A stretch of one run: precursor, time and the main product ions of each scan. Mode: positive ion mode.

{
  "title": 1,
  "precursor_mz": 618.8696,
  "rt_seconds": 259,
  "masses": [540.0045,477.9900,558.0182,475.9924,455.9891,413.9769,415.9727,393.9717,187.1098,351.9617,331.9525,541.0135,353.9557,416.9529,602.0187,395.9633,329.9561],
  "heights": [100,39,35,24,20,15,13,12,11,10,10,8,6,6,6,4,4]
}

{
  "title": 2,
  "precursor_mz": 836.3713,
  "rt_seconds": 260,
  "masses": [674.3185,836.3716,455.2302,675.3205,310.1768,192.1018,220.0961,146.0593,336.1552,287.0522,456.2319,676.3286,535.1115,365.1520,311.1775,129.1018,274.1498],
  "heights": [100,44,39,39,27,21,15,13,12,12,10,10,9,7,6,5,4]
}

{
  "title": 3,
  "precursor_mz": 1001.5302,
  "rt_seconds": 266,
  "masses": [815.4337,702.3479,1001.5350,816.4321,703.3481,603.2755,456.2090,817.4326,357.1379,369.1791,270.1101,797.4150,428.2110,615.3166,516.2418,787.4376,341.1802,704.3444,247.1405,575.2784,675.3528,728.3876],
  "heights": [100,69,64,40,25,24,22,15,14,13,12,11,11,10,9,9,8,8,8,7,7,6]
}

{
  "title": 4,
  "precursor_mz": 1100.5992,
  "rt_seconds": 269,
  "masses": [914.4978,1100.5956,915.5016,815.4318,615.3118,369.1788,714.3872,816.4337,716.3614,916.5035,801.4153,516.2459,569.2933,616.3142,715.3773,897.4875,187.1058,270.1071,896.4886,341.1813,900.4742,456.2068],
  "heights": [100,71,53,45,22,21,20,20,18,15,12,12,11,10,9,9,9,9,8,7,7,7]
}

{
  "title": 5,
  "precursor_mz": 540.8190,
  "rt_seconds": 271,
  "masses": [187.1076,270.1070,369.1785,341.1806,482.2635,454.2613,86.0964,188.1103,213.1592,357.1396,173.1295,300.1922,370.1768,483.2729,70.0649,456.2042,342.1883,328.1833],
  "heights": [100,47,32,25,21,12,12,9,8,7,5,5,5,5,5,5,5,4]
}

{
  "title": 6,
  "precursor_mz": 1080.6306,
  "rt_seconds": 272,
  "masses": [894.5291,781.4474,1080.6300,895.5339,782.4493,682.3766,694.4108,569.2933,369.1777,581.3314,482.2629,896.5355,668.3636,695.4149,683.3796,763.4334,876.5261,483.2661,270.1069,753.4517,866.5395,300.1919],
  "heights": [100,48,48,41,24,21,19,18,17,17,14,13,11,10,9,8,8,8,7,7,7,7]
}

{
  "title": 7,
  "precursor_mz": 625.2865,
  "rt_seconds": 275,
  "masses": [622.0286,623.0314,540.0061,477.9876],
  "heights": [100,28,14,4]
}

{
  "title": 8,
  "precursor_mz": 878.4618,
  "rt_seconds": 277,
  "masses": [543.2776,430.1931,228.1347,656.3623,526.2516,515.2797,878.4576,316.1529,309.0356,544.2808,639.3365,431.1956,525.2664,200.1380,628.3580,657.3588,413.1688,611.3411,498.2529,527.2534,287.0509,696.3569],
  "heights": [100,87,44,43,28,26,25,24,21,20,19,14,14,14,13,12,12,12,10,9,9,9]
}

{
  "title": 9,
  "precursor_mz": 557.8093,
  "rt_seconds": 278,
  "masses": [187.1079,270.1074,369.1766,516.2443,341.1836,488.2494,247.1446,188.1117,120.0809,357.1366,219.1500,173.1277,198.1215,271.1121,456.2116,201.1249,342.1872],
  "heights": [100,49,28,18,16,12,10,10,9,6,6,5,5,5,5,4,4]
}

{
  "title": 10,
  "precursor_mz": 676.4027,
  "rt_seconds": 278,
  "masses": [228.1334,341.2184,342.2223,229.1371,296.1917,454.2998,409.2820,200.1395,166.0842,86.0977,426.3091,455.3025,211.1047,336.1883,313.2150,344.2009,466.2986],
  "heights": [100,76,16,13,11,11,9,9,8,8,7,7,7,7,6,5,5]
}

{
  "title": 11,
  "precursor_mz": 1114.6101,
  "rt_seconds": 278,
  "masses": [928.5123,1114.6119,815.4298,929.5174,615.3146,816.4328,728.3981,716.3668,930.5194,569.2915,369.1778,270.1086,910.5105,729.4042,516.2430,900.5185,341.1815,616.3132,817.4365,717.3603,187.1062,456.2102],
  "heights": [100,66,54,43,23,23,20,13,13,13,11,11,10,10,10,9,8,8,7,6,6,6]
}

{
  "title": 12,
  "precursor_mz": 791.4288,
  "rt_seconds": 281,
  "masses": [343.1615,456.2436,229.1180,569.3275,201.1230,344.1621,428.2514,457.2490,228.1333,570.3311,200.1392,524.3054,199.1798,369.2157,341.2167,230.1182],
  "heights": [100,56,20,19,17,15,14,12,11,9,8,6,5,5,4,4]
}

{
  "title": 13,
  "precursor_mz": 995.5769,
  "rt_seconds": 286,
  "masses": [781.4457,668.3609,995.5815,782.4502,569.2958,669.3602,456.2069,482.2636,215.1392,753.4551,783.4523,369.1801,640.3711,270.1103,763.4300,581.3307,551.2877,650.3496,570.2915,682.3736,483.2623,357.1473],
  "heights": [100,59,45,36,26,22,19,12,11,11,10,10,9,8,7,7,7,7,7,6,6,6]
}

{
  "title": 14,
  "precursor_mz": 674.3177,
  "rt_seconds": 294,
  "masses": [674.3189,310.1754,192.1016,455.2291,146.0596,336.1559,220.0971,365.1508,456.2327,129.1022,290.1490,274.1567,311.1793,245.1277,121.0277,293.1488,410.2088,193.1041,337.1584,554.2947,84.0811,155.0820],
  "heights": [100,54,51,46,32,24,20,12,12,12,10,10,9,8,7,7,7,5,5,4,4,4]
}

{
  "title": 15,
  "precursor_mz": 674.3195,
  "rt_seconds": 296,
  "masses": [674.3182,310.1759,192.1019,146.0595,455.2299,336.1558,220.0969,129.1013,365.1483,290.1490,193.1051,274.1549,245.1286,121.0276,456.2320,311.1786,410.2082,147.0616,293.1471,84.0800,337.1588,182.0800],
  "heights": [100,75,67,52,51,28,19,17,15,14,11,10,10,10,9,9,9,9,8,8,7,6]
}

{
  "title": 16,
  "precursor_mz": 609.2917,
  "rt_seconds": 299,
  "masses": [221.0918,120.0804,180.1378,208.1335,146.0599,177.1020,222.0936,327.2049,121.0824,428.2192,353.1842,133.1011,209.1344,181.1418,203.0817,163.1126,118.0652],
  "heights": [100,80,51,42,20,11,10,9,9,8,7,6,6,6,6,5,4]
}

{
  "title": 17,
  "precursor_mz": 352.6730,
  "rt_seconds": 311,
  "masses": [156.0767,110.0710,146.0591,203.0812,127.1114,136.0748,118.0648,120.0798,157.0796,119.0717,111.0733,219.0772,175.0840,193.0980,132.0799,184.1352,176.0942,137.0770,95.0615,156.1376,236.1013,130.0653],
  "heights": [100,77,25,17,17,16,15,13,9,9,7,7,7,6,5,5,5,5,5,5,5,4]
}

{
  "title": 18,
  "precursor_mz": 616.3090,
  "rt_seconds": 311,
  "masses": [540.0046,145.0488,477.9923,423.3554,415.9739,203.1791,455.9930,147.0693,558.0054,393.9781,109.1023,475.9883,217.1891],
  "heights": [100,91,72,43,38,34,34,34,34,32,31,30,29]
}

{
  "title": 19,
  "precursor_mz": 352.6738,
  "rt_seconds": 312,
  "masses": [156.0766,110.0711,146.0599,118.0642,127.1110,136.0754,157.0790,203.0809,176.0961,119.0723,132.0779,120.0792,219.0763,111.0728,297.1271,119.0538,319.1431,91.0577,193.0962,175.0883,184.1302,95.0594],
  "heights": [100,73,27,25,23,22,16,16,10,9,8,8,7,5,5,5,5,5,5,5,5,5]
}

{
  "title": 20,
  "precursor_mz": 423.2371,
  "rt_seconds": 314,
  "masses": [156.0764,110.0711,146.0596,72.0815,198.1834,285.1344,136.0755,112.0863,118.0644,275.1485,321.1561,319.1393,240.1127,364.1620,420.2060,259.1078,286.1373,360.1836,301.1300,423.2346,320.1719,157.0792],
  "heights": [100,100,48,26,23,20,20,15,13,13,12,12,11,9,9,9,9,8,8,8,8,8]
}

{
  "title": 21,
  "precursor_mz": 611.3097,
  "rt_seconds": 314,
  "masses": [221.0910,120.0802,182.1538,210.1490,146.0595,222.0945,177.1018,430.2285,203.0802,355.2046,329.2220,121.0834,153.1268,183.1568],
  "heights": [100,68,46,43,22,15,10,10,8,7,6,5,5,4]
}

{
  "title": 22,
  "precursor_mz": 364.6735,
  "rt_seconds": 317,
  "masses": [156.0762,110.0706,146.0593,180.1371,118.0648,203.0823,136.0749,132.0807,120.0805,133.0997,111.0739,175.0867,119.0725,157.0796,176.0937,105.0700,151.1107,219.0734,130.0640,204.0860,81.0703,107.0863],
  "heights": [100,86,29,24,18,16,16,10,9,9,8,7,7,6,6,6,5,5,4,4,4,4]
}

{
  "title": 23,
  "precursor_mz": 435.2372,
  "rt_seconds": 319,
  "masses": [156.0761,110.0710,146.0598,222.1853,72.0809,285.1355,112.0859,420.2042,364.1619,275.1471,319.1395,301.1256,224.1068,136.0745,120.0804,107.0856,321.1588,183.0879,260.1325,113.0703,163.0872,360.1906],
  "heights": [100,75,39,33,17,15,13,12,11,11,10,9,8,7,7,7,7,6,6,6,6,5]
}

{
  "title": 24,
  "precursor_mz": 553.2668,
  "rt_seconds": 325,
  "masses": [146.0591,203.0804,282.1133,170.1165,236.1062,265.0844,327.1365,293.1279,339.1335,118.0650,120.0788,113.0964,315.1735,384.1542,142.1232,219.0748,239.1036,283.1161,147.0630,310.1078,182.0799,193.0962],
  "heights": [100,47,24,21,18,17,15,14,13,12,12,10,8,8,8,7,7,7,7,6,5,5]
}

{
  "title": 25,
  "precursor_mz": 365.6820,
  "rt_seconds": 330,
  "masses": [156.0761,110.0710,182.1534,146.0592,203.0809,136.0753,135.1161,118.0645,120.0814,153.1266,176.0928,119.0712,132.0801,157.0806,175.0866,183.1573,219.0749,193.0969,224.1054,107.0855],
  "heights": [100,74,33,25,20,16,13,11,8,8,7,7,7,6,6,5,5,4,4,4]
}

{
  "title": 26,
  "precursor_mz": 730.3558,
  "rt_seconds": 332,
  "masses": [156.0763,730.3550,376.1614,110.0711,402.1405,203.0812,355.2020,157.0795,377.1652,521.2146,319.1386,412.2215,712.3475,210.1495],
  "heights": [100,62,30,25,9,9,8,7,6,6,6,5,4,4]
}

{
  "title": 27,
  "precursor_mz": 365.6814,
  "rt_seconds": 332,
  "masses": [156.0759,110.0706,182.1541,136.0753,118.0641,146.0583,203.0822,175.0873,120.0799,135.1149,319.1385,132.0788,111.0712,119.0716,157.0797,97.0636,219.0768,107.0846,193.0994,153.1257,95.0593],
  "heights": [100,98,31,21,20,20,16,11,10,10,9,8,7,6,6,6,6,5,5,5,4]
}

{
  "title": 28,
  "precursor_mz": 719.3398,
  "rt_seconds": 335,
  "masses": [147.0755,146.0604,203.0813,130.0503,410.2084,293.1292,180.1370,338.1515,367.1543,310.1393,573.2725,281.1248,136.0760,208.1324,219.0713,410.1700,236.1081,353.1935,193.0904,321.1216,294.1263,366.1467],
  "heights": [100,51,45,35,25,21,17,16,14,14,13,12,12,11,10,10,10,10,9,8,7,7]
}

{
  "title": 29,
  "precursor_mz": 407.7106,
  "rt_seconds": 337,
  "masses": [156.0771,110.0704,146.0578,136.0758,224.1085,229.0960,222.1871,72.0811,118.0646,219.1128,236.1082,147.0631,120.0807,253.1353,319.1430,176.1041,247.1040,337.1484,237.1206],
  "heights": [100,48,22,17,10,10,9,9,9,9,8,7,6,6,6,6,5,4,4]
}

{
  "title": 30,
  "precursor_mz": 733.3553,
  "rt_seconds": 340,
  "masses": [147.0753,203.0807,146.0597,130.0492,730.3876,222.1482,293.1287,194.1537,310.1372,731.3907,366.1449,424.2274,367.1588,367.2019,733.3527,294.1311,512.2140,338.1501,264.1004,219.0758,204.0845,136.0741],
  "heights": [100,56,54,32,30,28,25,21,20,20,19,16,15,10,10,9,9,8,7,7,7,7]
}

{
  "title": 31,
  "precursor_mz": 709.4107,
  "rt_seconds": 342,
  "masses": [709.4114,706.4073,466.2091,146.0595,198.1845,467.2113,438.2147,311.1785,310.1758,457.2342,321.1552,285.1346,707.4115,449.1797,147.0627,456.2323,337.1589,421.1869,222.1866,312.1791,483.2322,226.1810],
  "heights": [100,34,27,22,9,9,9,8,8,7,7,7,7,6,6,5,5,5,4,4,4,4]
}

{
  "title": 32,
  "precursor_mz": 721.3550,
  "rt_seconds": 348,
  "masses": [147.0757,203.0812,146.0594,130.0495,412.2233,310.1404,210.1486,293.1274,182.1540,355.2021,338.1496,219.0762,721.3553,236.1064,366.1444,136.0755,281.1281,193.0970,575.2859,264.1006,321.1225,367.1592],
  "heights": [100,56,45,34,24,21,21,20,18,17,15,13,12,10,10,10,9,9,8,8,8,7]
}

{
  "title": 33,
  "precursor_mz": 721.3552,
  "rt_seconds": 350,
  "masses": [147.0764,203.0817,146.0603,130.0494,629.2275,210.1483,293.1274,412.2237,310.1400,182.1544,338.1515,219.0750,136.0756,355.2007,321.1243,630.2328,247.0744,204.0817,721.3597,547.2905,148.0784,367.1552],
  "heights": [100,63,49,41,29,28,26,20,19,17,16,16,13,12,9,9,8,8,8,7,7,7]
}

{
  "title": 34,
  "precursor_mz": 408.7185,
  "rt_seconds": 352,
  "masses": [156.0770,110.0705,146.0599,224.2020,136.0748,157.0795,224.1069,72.0817,229.0961,319.1476,219.1161,247.1121,253.1343,119.0730,237.1202,137.0788,158.0910,93.0450,407.1683,236.1052,351.1833,320.1426],
  "heights": [100,58,31,16,13,12,12,12,9,8,7,7,7,6,6,6,4,4,4,4,4,4]
}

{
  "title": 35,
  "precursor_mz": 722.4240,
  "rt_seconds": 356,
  "masses": [722.4256,466.2134,146.0590,212.2018,449.1808,321.1522,438.2160,467.2002,421.1896,694.4288,450.1867,422.1856,257.1409,705.4125,228.1019,240.1139,285.1338,120.0806,364.1630],
  "heights": [100,11,5,3,3,3,3,3,2,2,1,1,1,1,1,1,1,1,1]
}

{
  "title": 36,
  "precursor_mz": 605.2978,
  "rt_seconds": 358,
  "masses": [146.0601,203.0803,282.1125,236.1064,120.0814,265.0854,118.0662,147.0610,194.1545,384.1511,327.1353,339.1313,219.0786,184.1319,222.1497,217.1327,245.1266,293.1292,119.0729,261.1218,127.1115],
  "heights": [100,29,22,13,12,12,9,9,8,8,7,7,7,7,6,5,5,5,4,4,4]
}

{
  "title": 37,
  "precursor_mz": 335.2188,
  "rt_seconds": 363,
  "masses": [335.2191,333.2029,149.0603],
  "heights": [100,10,5]
}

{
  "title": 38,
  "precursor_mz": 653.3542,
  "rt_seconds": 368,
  "masses": [146.0592,247.1077,428.1800,282.1115,198.1853,283.1264,219.1126,383.1585,147.0630,182.0805,248.1108,371.2317,429.1858,226.1817,265.0860,118.0649,371.1588,120.0805,270.1119,263.1038,410.1732,245.1271],
  "heights": [100,63,34,28,21,16,13,13,12,10,10,10,10,9,9,9,9,8,8,8,8,7]
}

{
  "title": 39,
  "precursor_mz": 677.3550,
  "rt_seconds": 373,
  "masses": [146.0598,247.1077,222.1853,428.1806,282.1122,283.1283,219.1131,383.1625,250.1800,147.0629,248.1104,263.1030,120.0803,410.1713,429.1855,309.1068,371.1617,182.0804,395.2339,236.1073,400.1853,265.0861],
  "heights": [100,65,38,35,26,16,14,14,11,10,10,10,9,9,9,8,8,8,7,7,7,7]
}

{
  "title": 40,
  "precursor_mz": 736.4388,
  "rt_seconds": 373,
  "masses": [736.4402,466.2076,438.2158,467.2121,146.0608,226.2167,321.1577,483.2364,285.1393,254.2130,449.1862,645.2573,120.0789,305.1121,734.4472],
  "heights": [100,12,4,3,3,3,3,3,2,2,2,2,1,1,1]
}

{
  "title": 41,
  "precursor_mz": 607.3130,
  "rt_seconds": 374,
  "masses": [146.0592,203.0808,282.1102,265.0844,236.1087,224.1634,293.1280,327.1330,196.1702,384.1523,339.1339,118.0660,147.0621,369.2158,219.0762,119.0707,283.1184,175.0886,182.0838,385.1544,200.0677,204.0844],
  "heights": [100,33,24,19,16,13,13,11,11,10,10,10,9,7,6,6,5,5,5,4,4,4]
}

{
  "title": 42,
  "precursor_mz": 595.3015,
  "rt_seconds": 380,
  "masses": [146.0596,203.0810,282.1120,212.1645,155.1424,327.1339,236.1070,265.0855,293.1288,335.2595,384.1562,339.1358,118.0649,357.2176,147.0634,120.0805,177.1028,182.0813,219.0764,184.1686,239.1013,283.1150],
  "heights": [100,56,35,22,20,20,20,16,16,15,14,13,10,10,10,10,9,8,8,8,7,7]
}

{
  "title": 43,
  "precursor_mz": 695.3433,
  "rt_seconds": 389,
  "masses": [146.0593,120.0800,293.1278,282.1117,474.2020,194.1525,309.1224,265.1332,222.1475,429.1814,329.1501,147.0631,417.1804,355.1292,299.1396,367.2005,428.1789,294.1318,475.2054,236.1075,247.1079,265.0851],
  "heights": [100,64,49,26,26,23,20,20,18,15,14,13,12,11,11,11,10,10,9,9,9,7]
}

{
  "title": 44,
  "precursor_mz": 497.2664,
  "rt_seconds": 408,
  "masses": [473.1971,457.2326,236.1499,337.2736,474.2018,439.2225,337.2081,458.2331,195.0046,455.1896,120.9652,338.2776,377.2693,237.1524,228.9819,478.3525,475.1999,338.2104,456.1900],
  "heights": [100,99,43,29,27,16,13,12,10,10,9,8,8,7,6,6,6,4,4]
}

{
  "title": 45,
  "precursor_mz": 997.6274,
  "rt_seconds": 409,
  "masses": [520.3399,521.3441,184.0722,104.1065,522.3453],
  "heights": [100,25,12,6,4]
}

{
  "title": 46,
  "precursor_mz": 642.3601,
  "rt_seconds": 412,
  "masses": [339.2901,340.2949,473.1972,220.0344,188.0908],
  "heights": [100,34,15,10,10]
}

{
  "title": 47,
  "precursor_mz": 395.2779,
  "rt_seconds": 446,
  "masses": [393.2620,395.2774],
  "heights": [100,83]
}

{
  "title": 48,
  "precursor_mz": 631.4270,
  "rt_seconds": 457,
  "masses": [353.2003,335.1917,371.2098,354.2036,231.0898,631.4243,213.0774,336.1885,319.2257,491.3733,355.2083,247.0813,337.1053],
  "heights": [100,25,23,19,15,13,6,5,5,5,5,4,4]
}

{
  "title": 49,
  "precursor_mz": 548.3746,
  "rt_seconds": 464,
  "masses": [372.2428,196.1120,372.7450,335.1905,317.1811,149.0114,184.0717,131.0015,205.1160,373.2458,167.0225,336.1929,261.2216,391.2155,242.1355,318.1801,335.2591,93.0696],
  "heights": [100,79,57,44,33,24,17,16,14,13,11,10,10,7,6,5,5,4]
}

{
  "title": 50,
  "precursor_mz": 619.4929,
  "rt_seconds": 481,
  "masses": [321.2406,540.0067,322.2453,477.9887,558.0213],
  "heights": [100,21,16,7,7]
}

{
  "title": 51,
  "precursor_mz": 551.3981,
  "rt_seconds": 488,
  "masses": [374.2587,337.2058,374.7604,206.1249,197.1208,149.0127,131.0025,375.2616,338.2092,319.1962,243.1433,167.0230,393.2282,337.2762,263.2376,355.2176,95.0863],
  "heights": [100,66,56,34,28,16,15,14,13,12,11,11,9,9,9,8,5]
}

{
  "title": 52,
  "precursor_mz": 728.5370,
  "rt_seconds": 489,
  "masses": [377.2678,374.2591,374.7610,378.2710,375.2624],
  "heights": [100,45,21,15,7]
}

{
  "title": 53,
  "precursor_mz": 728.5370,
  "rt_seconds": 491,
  "masses": [377.2676,378.2709,374.2593,374.7609],
  "heights": [100,15,14,7]
}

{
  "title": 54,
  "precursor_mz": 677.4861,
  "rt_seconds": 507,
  "masses": [677.4856,353.2683],
  "heights": [100,10]
}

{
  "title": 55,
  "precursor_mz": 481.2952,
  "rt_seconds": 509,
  "masses": [481.2944,355.2242,356.2272,331.2150],
  "heights": [100,44,14,3]
}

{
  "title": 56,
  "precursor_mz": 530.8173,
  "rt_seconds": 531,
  "masses": [530.8182,474.2724,474.7783,372.7359,408.7267,362.2089,409.2291,373.2372,510.2639,417.7327,475.2778,362.7029,86.0973,359.7242,409.7279,465.2685,363.2039,394.7444,351.2440,425.2475],
  "heights": [100,40,36,30,26,14,14,12,10,9,9,8,8,7,6,5,5,4,4,4]
}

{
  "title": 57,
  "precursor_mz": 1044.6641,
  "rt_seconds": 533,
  "masses": [1044.6610],
  "heights": [100]
}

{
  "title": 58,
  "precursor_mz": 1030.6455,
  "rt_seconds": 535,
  "masses": [1030.6469,184.0773],
  "heights": [100,1]
}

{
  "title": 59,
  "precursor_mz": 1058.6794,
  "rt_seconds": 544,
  "masses": [1058.6782,1037.6952],
  "heights": [100,1]
}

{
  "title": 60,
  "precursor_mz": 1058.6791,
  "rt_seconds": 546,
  "masses": [1058.6792],
  "heights": [100]
}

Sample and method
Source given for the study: food fermentation metagenome
Acquired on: maXis
Preparation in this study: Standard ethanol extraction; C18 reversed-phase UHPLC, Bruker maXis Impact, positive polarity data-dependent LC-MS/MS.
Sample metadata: extract: ethanol; material: Tempeh_fermented_soybean_product; food description: raw lentil tempeh; method: maXis Impact, C18 RP-UHPLC, positive mode LC-MS/MS
Dataset: GFOP - Food - Plate4 fermented
